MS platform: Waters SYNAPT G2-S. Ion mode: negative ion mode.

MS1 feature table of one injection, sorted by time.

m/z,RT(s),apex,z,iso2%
310.990,199,1.7e4,1,10
230.025,199,1.1e4,-,-
231.033,199,9.9e3,1,-
452.922,199,5.4e3,-,-
270.110,199,4.5e3,1,-
188.092,200,1.7e4,1,-
308.042,200,6.0e3,1,-
201.994,200,3.6e3,-,-
343.068,201,2.5e4,1,-
463.019,202,8.4e3,1,9
151.039,202,4.2e3,-,-
230.997,203,8.3e3,1,-
352.926,203,3.7e3,-,-
109.029,205,1.6e4,1,-
188.986,205,1.1e4,1,-
198.041,205,6.2e3,1,-
328.873,205,5.9e3,-,-
330.870,205,5.2e3,-,-
423.025,206,6.5e3,1,14
369.066,206,5.2e3,-,-
289.003,207,2.3e4,1,-
211.061,207,1.7e4,1,-
265.083,207,1.5e4,1,-
500.983,207,5.2e3,1,-
249.008,207,4.6e3,1,-
365.049,207,4.3e3,1,-
215.002,207,3.5e3,-,-
181.017,207,3.3e3,-,-
124.040,208,1.8e4,1,-
479.002,208,1.1e4,1,9
550.073,208,7.2e3,1,-
323.093,209,2.3e4,1,7
373.115,209,1.4e4,1,3
305.083,209,6.8e3,1,-
174.023,210,7.5e3,-,-
367.059,210,7.4e3,1,-
378.099,210,6.9e3,1,-
357.095,210,6.9e3,1,-
377.062,210,3.9e3,1,-
403.020,211,2.4e4,1,6
